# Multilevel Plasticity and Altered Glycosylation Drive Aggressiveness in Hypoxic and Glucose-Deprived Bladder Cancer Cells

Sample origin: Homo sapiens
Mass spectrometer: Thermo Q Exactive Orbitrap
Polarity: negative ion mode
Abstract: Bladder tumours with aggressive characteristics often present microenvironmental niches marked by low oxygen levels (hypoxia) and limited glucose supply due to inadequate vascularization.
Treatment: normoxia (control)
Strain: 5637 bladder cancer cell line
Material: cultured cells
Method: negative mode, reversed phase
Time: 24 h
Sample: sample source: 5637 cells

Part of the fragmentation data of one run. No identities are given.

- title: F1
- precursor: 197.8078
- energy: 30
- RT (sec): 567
#质荷比 相对强度
162.8387 1000
197.8081 419
160.8417 347
61.9871 96
165.1645 23
103.9756 22
//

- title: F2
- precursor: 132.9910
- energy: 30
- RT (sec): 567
#质荷比 相对强度
68.9946 1000
112.9847 286
115.9198 95
61.9869 26
63.9913 22
//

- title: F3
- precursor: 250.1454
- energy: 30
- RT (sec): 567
#质荷比 相对强度
250.1454 1000
112.9846 280
68.9943 123
165.1629 121
//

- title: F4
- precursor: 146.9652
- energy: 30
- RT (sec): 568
#质荷比 相对强度
61.9871 1000
//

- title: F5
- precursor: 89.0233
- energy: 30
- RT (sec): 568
#质荷比 相对强度
89.0233 1000
65.9826 27
58.8975 27
56.9283 24
//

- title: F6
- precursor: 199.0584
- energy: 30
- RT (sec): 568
#质荷比 相对强度
61.9871 1000
162.8386 642
164.8358 588
163.8396 59
136.8622 44
//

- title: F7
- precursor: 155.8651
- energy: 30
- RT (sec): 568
#质荷比 相对强度
57.9745 1000
155.8646 474
85.0032 237
108.9891 51
117.0488 51
102.0393 42
89.0235 42
96.8779 42
97.9731 38
//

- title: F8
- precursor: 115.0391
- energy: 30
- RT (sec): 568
#质荷比 相对强度
99.9248 1000
71.0489 415
71.0126 354
97.9304 298
68.9945 130
59.9361 72
//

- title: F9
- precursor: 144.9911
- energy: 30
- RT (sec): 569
#质荷比 相对强度
115.9199 1000
80.9946 542
83.0491 81
116.9198 70
99.0801 70
101.0599 66
57.0499 42
//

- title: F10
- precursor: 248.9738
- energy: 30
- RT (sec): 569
#质荷比 相对强度
248.9742 1000
165.1575 430
112.9847 259
68.9945 249
165.1319 242
105.0221 199
178.7832 196
51.9834 190
65.0189 190
105.0306 185
//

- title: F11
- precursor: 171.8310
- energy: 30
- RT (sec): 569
#质荷比 相对强度
136.8621 1000
134.8647 998
154.9470 368
171.8312 120
165.1615 109
115.9194 76
61.9871 57
89.0561 50
//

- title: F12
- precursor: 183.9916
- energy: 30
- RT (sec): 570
#质荷比 相对强度
112.9846 1000
113.9882 839
68.9946 826
69.9979 300
90.0087 92
165.1604 85
114.9885 62
61.9873 58
93.1090 54
54.0000 40
//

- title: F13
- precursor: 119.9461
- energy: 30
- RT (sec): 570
#质荷比 相对强度
61.9872 1000
57.0530 30
69.9474 29
71.0737 27
106.8649 26
54.0773 25
//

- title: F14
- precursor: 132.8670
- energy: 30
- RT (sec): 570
#质荷比 相对强度
68.9945 1000
132.8670 950
112.9847 418
115.9197 178
106.0397 30
63.9913 23
112.8870 20
//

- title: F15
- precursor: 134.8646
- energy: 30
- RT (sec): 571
#质荷比 相对强度
134.8647 1000
99.9248 166
88.0237 26
//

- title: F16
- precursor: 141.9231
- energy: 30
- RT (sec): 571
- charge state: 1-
#质荷比 相对强度
99.9248 1000
109.9330 50
100.9253 47
141.9230 39
116.0569 25
//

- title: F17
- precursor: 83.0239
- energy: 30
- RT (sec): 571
#质荷比 相对强度
83.0240 1000
75.0126 36
57.1076 28
54.2912 24
//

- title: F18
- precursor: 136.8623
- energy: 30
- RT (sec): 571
#质荷比 相对强度
136.8622 1000
109.0505 204
93.0336 103
99.9249 72
66.0083 63
76.8853 54
108.0214 51
//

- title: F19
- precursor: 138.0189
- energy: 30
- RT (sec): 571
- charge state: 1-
#质荷比 相对强度
138.0187 1000
108.0208 521
96.9589 161
105.0877 65
69.0182 58
//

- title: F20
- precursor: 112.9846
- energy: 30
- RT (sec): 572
#质荷比 相对强度
68.9945 1000
112.9849 32
//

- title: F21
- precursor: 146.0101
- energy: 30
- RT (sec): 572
#质荷比 相对强度
61.9871 1000
146.0109 21
//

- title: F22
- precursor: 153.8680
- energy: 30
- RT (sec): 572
#质荷比 相对强度
153.8681 1000
127.0254 448
85.0033 344
87.9995 90
57.0719 26
//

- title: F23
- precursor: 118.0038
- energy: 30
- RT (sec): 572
#质荷比 相对强度
66.0086 1000
100.9249 231
118.0039 157
101.9230 42
78.9960 32
72.9017 30
//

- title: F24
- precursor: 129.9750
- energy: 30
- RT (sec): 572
#质荷比 相对强度
61.9871 1000
//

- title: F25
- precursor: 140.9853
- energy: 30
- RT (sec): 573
#质荷比 相对强度
99.9248 1000
68.9941 54
109.9331 42
100.8676 32
107.0587 32
51.9335 27
//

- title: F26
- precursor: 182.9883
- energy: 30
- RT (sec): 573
#质荷比 相对强度
112.9847 1000
68.9945 583
//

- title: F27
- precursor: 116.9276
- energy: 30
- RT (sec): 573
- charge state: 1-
#质荷比 相对强度
116.9277 1000
99.9248 258
66.0086 42
73.0283 27
100.9247 18
90.0084 10
//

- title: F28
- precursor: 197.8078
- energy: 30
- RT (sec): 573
#质荷比 相对强度
162.8387 1000
197.8081 415
160.8416 368
61.9871 89
103.9756 31
//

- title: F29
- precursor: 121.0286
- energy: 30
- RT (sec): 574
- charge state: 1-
#质荷比 相对强度
121.0286 1000
61.9870 379
93.0333 70
64.1074 59
52.2910 54
80.5401 51
//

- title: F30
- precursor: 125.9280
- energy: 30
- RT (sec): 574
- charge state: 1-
#质荷比 相对强度
125.9281 1000
103.7339 47
55.5609 45
92.6299 44
68.8300 39
64.9102 39
90.2181 38
54.1719 36
//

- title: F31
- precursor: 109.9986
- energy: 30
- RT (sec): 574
#质荷比 相对强度
109.9986 1000
66.0086 100
103.8644 93
//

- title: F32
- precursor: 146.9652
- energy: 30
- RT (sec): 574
#质荷比 相对强度
61.9871 1000
//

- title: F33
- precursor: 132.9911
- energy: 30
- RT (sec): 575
#质荷比 相对强度
68.9945 1000
112.9846 307
115.9196 158
106.0404 30
115.0031 21
//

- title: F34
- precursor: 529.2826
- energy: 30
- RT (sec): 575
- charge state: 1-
#质荷比 相对强度
165.1463 1000
165.1690 646
192.0458 604
404.6694 548
382.7762 540
314.2689 533
70.1000 531
111.9249 509
//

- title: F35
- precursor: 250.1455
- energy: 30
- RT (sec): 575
#质荷比 相对强度
250.1450 1000
112.9846 167
165.1458 102
68.9943 90
201.9948 73
//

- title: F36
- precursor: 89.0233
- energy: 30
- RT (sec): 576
#质荷比 相对强度
89.0234 1000
58.3615 35
73.2817 33
53.9909 30
//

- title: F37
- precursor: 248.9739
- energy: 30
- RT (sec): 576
#质荷比 相对强度
248.9750 1000
165.1390 283
87.0952 197
110.8587 177
113.8497 174
81.0004 161
82.0368 147
//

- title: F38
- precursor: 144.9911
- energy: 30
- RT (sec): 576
#质荷比 相对强度
115.9198 1000
80.9946 425
101.0599 94
99.0799 87
118.0149 80
144.9914 57
109.8681 49
75.0764 47
65.9973 46
//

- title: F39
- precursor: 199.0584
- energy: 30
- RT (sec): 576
#质荷比 相对强度
61.9872 1000
162.8389 669
164.8360 616
57.9744 52
165.1345 46
165.1458 41
59.9314 36
77.0815 32
61.0709 31
//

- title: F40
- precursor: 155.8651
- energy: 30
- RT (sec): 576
#质荷比 相对强度
57.9744 1000
155.8651 546
85.0032 174
89.0234 41
92.9189 36
//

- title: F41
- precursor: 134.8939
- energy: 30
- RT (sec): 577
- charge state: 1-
#质荷比 相对强度
134.8939 1000
99.9247 31
//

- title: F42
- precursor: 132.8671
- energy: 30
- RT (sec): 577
#质荷比 相对强度
68.9946 1000
132.8671 833
112.9847 290
115.9200 128
65.9973 22
//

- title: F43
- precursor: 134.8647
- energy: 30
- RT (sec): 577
#质荷比 相对强度
134.8649 1000
99.9249 167
//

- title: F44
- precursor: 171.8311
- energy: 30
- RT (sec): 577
#质荷比 相对强度
136.8621 1000
134.8644 771
154.9469 264
171.8316 237
127.0762 84
165.1560 83
127.1119 71
98.9532 70
62.0909 54
71.0662 50
//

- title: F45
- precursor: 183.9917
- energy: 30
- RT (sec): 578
#质荷比 相对强度
68.9946 1000
112.9847 925
113.9881 894
69.9978 242
90.0089 95
114.9893 83
165.1584 76
165.1274 67
165.1464 60
112.8837 60
//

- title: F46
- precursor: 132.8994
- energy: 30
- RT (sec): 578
#质荷比 相对强度
68.9946 1000
112.9846 326
132.8995 270
115.9198 158
//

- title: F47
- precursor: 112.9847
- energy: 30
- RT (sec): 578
#质荷比 相对强度
68.9945 1000
112.9848 33
//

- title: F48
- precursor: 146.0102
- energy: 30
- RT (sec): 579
#质荷比 相对强度
61.9871 1000
//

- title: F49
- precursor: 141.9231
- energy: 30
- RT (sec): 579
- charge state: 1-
#质荷比 相对强度
99.9249 1000
109.9333 117
141.9234 102
100.9251 46
76.0217 23
//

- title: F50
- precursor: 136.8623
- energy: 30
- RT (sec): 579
#质荷比 相对强度
136.8623 1000
109.0510 279
93.0335 260
99.9243 147
108.0205 128
//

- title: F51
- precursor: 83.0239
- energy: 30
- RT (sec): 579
#质荷比 相对强度
83.0239 1000
67.0175 29
64.9901 27
//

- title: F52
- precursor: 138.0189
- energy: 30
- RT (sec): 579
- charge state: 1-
#质荷比 相对强度
138.0187 1000
108.0205 597
96.9586 125
84.9470 71
98.9813 68
73.0040 62
//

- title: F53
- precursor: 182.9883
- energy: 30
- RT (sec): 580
#质荷比 相对强度
112.9847 1000
68.9946 622
//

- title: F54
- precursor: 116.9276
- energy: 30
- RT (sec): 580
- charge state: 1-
#质荷比 相对强度
116.9276 1000
99.9248 267
66.0085 50
73.0282 24
100.9250 23
90.0085 20
//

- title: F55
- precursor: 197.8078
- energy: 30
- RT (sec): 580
#质荷比 相对强度
162.8387 1000
197.8080 405
160.8417 300
61.9871 97
103.9755 32
68.9946 32
165.1025 23
134.8649 22
165.1481 22
//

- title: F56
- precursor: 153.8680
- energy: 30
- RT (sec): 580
#质荷比 相对强度
153.8681 1000
127.0252 487
85.0033 389
87.9994 209
//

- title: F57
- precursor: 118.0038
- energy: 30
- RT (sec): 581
#质荷比 相对强度
66.0086 1000
100.9250 202
118.0039 125
101.0042 31
//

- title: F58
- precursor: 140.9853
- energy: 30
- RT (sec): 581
#质荷比 相对强度
99.9248 1000
109.9330 139
68.9945 39
116.9960 34
108.9724 33
74.9545 28
//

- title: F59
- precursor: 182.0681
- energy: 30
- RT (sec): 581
#质荷比 相对强度
112.9847 1000
68.9946 589
//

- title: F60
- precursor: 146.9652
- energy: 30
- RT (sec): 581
#质荷比 相对强度
61.9871 1000
//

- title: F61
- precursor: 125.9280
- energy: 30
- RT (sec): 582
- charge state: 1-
#质荷比 相对强度
125.9280 1000
120.8869 53
101.8578 43
114.1253 42
88.0317 40
101.8507 39
120.8966 39
53.0340 33
//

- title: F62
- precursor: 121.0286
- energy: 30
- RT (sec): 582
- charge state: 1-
#质荷比 相对强度
121.0286 1000
61.9870 516
93.0335 117
57.5471 50
//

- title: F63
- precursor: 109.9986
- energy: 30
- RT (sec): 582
#质荷比 相对强度
109.9988 1000
64.5228 102
75.0426 93
80.8273 89
105.1704 85
95.1915 82
90.9547 82
73.2845 78
73.2144 78
//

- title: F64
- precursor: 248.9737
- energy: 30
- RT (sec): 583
#质荷比 相对强度
248.9744 1000
165.1524 286
165.1997 272
111.9951 246
195.0280 237
63.9254 211
101.0746 209
//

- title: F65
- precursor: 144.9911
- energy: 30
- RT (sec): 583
#质荷比 相对强度
115.9198 1000
80.9946 667
83.0488 122
101.0600 74
99.0804 71
//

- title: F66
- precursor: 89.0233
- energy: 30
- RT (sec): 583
#质荷比 相对强度
89.0233 1000
51.2833 35
52.4041 32
//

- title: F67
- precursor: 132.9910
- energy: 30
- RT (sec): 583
#质荷比 相对强度
68.9946 1000
112.9847 295
115.9201 146
115.0031 30
//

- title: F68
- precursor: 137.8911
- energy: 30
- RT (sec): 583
#质荷比 相对强度
137.8909 1000
108.0209 494
96.9591 186
//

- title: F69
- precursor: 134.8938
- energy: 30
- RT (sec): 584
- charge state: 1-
#质荷比 相对强度
134.8939 1000
99.9247 26
//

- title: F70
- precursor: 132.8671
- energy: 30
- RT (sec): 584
#质荷比 相对强度
68.9945 1000
132.8671 877
112.9846 327
115.9197 133
115.0029 28
111.9237 22
//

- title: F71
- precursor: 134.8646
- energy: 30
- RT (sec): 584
#质荷比 相对强度
134.8649 1000
99.9248 225
//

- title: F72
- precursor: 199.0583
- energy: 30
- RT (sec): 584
#质荷比 相对强度
61.9871 1000
164.8358 406
162.8385 358
165.1517 66
144.0307 39
57.9743 34
//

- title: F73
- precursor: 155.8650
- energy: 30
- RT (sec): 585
#质荷比 相对强度
57.9744 1000
155.8644 327
85.0033 274
108.9899 58
89.0236 45
//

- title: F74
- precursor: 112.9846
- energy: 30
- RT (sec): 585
#质荷比 相对强度
68.9946 1000
112.9847 31
//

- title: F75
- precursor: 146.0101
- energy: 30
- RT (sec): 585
#质荷比 相对强度
61.9871 1000
146.0108 20
//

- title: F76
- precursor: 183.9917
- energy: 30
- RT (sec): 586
#质荷比 相对强度
112.9847 1000
68.9946 946
113.9883 861
165.1478 223
69.9979 222
90.0086 116
165.1961 84
165.0938 76
149.8364 71
116.9266 66
//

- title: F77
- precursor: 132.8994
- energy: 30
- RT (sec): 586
#质荷比 相对强度
68.9946 1000
132.8995 357
112.9849 332
115.9201 122
115.0026 21
71.0125 20
//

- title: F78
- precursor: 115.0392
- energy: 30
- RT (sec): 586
#质荷比 相对强度
99.9248 1000
71.0489 425
71.0126 358
68.9945 132
97.0285 98
115.0391 87
97.9306 74
78.9697 67
97.1092 63
//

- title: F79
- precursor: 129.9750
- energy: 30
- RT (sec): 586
#质荷比 相对强度
61.9871 1000
//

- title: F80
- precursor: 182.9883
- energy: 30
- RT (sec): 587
#质荷比 相对强度
112.9846 1000
68.9945 660
//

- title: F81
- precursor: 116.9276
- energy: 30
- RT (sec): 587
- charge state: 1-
#质荷比 相对强度
116.9277 1000
99.9248 273
66.0086 66
100.9249 26
73.0283 25
90.0088 12
//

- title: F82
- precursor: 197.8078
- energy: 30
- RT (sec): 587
#质荷比 相对强度
162.8387 1000
197.8077 500
160.8419 465
61.9871 232
165.1418 39
68.9944 39
165.1553 34
118.0638 33
137.1696 32
70.0922 29
//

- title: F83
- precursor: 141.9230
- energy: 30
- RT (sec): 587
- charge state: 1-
#质荷比 相对强度
99.9248 1000
100.9250 82
109.9333 76
141.9229 30
//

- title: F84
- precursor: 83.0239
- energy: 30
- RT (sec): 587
#质荷比 相对强度
83.0239 1000
66.9580 38
58.9180 25
//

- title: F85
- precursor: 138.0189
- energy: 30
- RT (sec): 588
#质荷比 相对强度
138.0190 1000
108.0207 548
96.9591 186
85.8889 88
//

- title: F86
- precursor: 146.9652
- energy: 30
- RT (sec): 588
#质荷比 相对强度
61.9871 1000
//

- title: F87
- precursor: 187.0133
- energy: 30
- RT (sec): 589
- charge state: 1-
#质荷比 相对强度
165.1477 1000
187.0156 515
117.2508 494
81.4616 471
100.5161 454
116.2669 448
59.1066 433
79.9884 404
51.2044 335
//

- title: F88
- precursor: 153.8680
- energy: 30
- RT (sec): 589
#质荷比 相对强度
153.8680 1000
127.0255 590
85.0031 415
87.9994 345
121.9839 61
119.8664 57
103.9941 55
//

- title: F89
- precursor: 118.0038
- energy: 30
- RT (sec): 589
#质荷比 相对强度
66.0085 1000
118.0038 159
100.9251 141
//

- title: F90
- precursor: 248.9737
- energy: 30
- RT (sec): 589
#质荷比 相对强度
248.9745 1000
165.1438 447
80.0932 305
108.0083 231
//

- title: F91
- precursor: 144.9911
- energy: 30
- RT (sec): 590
#质荷比 相对强度
115.9199 1000
80.9947 752
99.0805 288
118.0149 126
83.0489 73
125.9260 68
101.0600 67
80.9641 61
81.0281 60
87.0545 59
//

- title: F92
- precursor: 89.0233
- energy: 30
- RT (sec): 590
#质荷比 相对强度
89.0234 1000
71.0126 40
87.3784 37
72.3061 37
66.3980 33
//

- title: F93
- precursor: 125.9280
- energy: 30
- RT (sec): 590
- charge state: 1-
#质荷比 相对强度
125.9279 1000
76.0410 37
71.9109 32
//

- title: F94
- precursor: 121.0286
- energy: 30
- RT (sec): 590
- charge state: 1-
#质荷比 相对强度
121.0287 1000
61.9872 485
93.0333 113
112.1501 68
//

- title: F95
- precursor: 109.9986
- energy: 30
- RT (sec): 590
#质荷比 相对强度
109.9985 1000
66.0083 88
68.9542 61
56.0208 56
//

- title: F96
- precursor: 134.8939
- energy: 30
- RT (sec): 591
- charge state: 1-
#质荷比 相对强度
134.8939 1000
99.9246 29
//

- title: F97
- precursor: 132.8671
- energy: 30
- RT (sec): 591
#质荷比 相对强度
132.8672 1000
68.9946 839
112.9847 318
115.9198 152
118.0759 17
//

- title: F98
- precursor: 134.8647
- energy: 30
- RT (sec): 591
#质荷比 相对强度
134.8649 1000
99.9249 279
//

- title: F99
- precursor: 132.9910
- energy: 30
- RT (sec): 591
#质荷比 相对强度
68.9945 1000
112.9848 312
115.9197 157
115.0028 32
61.9870 21
//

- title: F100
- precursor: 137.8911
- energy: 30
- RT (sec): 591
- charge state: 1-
#质荷比 相对强度
137.8910 1000
108.0206 287
96.9591 150
//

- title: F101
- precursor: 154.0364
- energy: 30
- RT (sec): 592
#质荷比 相对强度
127.0253 1000
85.0032 844
87.9995 330
109.1140 87
//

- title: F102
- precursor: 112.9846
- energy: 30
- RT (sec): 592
#质荷比 相对强度
68.9945 1000
112.9849 35
//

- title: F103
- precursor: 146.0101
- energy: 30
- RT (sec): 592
#质荷比 相对强度
61.9871 1000
//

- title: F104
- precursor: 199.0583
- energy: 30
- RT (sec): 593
#质荷比 相对强度
61.9871 1000
162.8392 244
164.8351 242
165.1399 58
165.1875 44
66.9693 32
73.0988 27
//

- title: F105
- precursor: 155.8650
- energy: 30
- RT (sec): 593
#质荷比 相对强度
57.9744 1000
155.8646 302
85.0032 271
108.9893 55
113.9256 49
119.9617 40
87.8882 36
61.9231 32
64.9698 32
//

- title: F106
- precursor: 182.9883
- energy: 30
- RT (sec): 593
#质荷比 相对强度
112.9847 1000
68.9945 625
//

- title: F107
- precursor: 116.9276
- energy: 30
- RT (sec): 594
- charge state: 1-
#质荷比 相对强度
116.9276 1000
99.9248 262
66.0085 56
100.9247 25
73.0282 23
90.0085 12
70.9348 5
//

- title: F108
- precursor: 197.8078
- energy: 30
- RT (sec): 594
#质荷比 相对强度
162.8387 1000
197.8082 481
160.8418 468
61.9871 170
165.1333 64
185.1947 46
84.9287 38
154.8314 38
65.0598 32
//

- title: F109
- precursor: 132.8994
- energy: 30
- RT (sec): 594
#质荷比 相对强度
68.9946 1000
132.8994 411
112.9846 323
115.9199 201
71.0126 20
//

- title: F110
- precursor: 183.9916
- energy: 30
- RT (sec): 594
#质荷比 相对强度
112.9846 1000
68.9946 921
113.9881 643
69.9978 266
90.0088 223
165.1438 77
116.9276 76
97.9125 43
//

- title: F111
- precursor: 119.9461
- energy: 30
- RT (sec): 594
#质荷比 相对强度
61.9871 1000
57.4668 33
63.4157 33
67.2318 32
89.4415 31
62.4610 31
63.4033 26
//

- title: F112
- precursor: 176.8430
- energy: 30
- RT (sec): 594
#质荷比 相对强度
176.8433 1000
165.1385 427
117.0334 269
163.9460 255
121.1567 231
119.9802 226
99.9470 212
//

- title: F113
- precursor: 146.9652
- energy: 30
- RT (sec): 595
#质荷比 相对强度
61.9871 1000
//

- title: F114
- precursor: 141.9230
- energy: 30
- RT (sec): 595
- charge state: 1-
#质荷比 相对强度
99.9248 1000
109.9332 126
100.9249 32
141.9238 25
96.0412 22
//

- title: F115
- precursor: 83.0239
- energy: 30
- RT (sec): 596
#质荷比 相对强度
83.0239 1000
64.4720 22
52.6446 22
57.4916 20
//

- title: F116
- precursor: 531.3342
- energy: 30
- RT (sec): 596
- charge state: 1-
#质荷比 相对强度
165.1254 1000
396.8029 548
240.8662 487
244.2726 464
97.8610 362
//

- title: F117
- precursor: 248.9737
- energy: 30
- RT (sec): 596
#质荷比 相对强度
248.9733 1000
165.1267 174
232.8838 168
196.9725 144
87.1115 111
//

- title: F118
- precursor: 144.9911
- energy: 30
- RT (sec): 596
#质荷比 相对强度
115.9198 1000
80.9947 774
99.0803 91
118.0151 69
144.9916 62
83.0492 52
62.9872 51
//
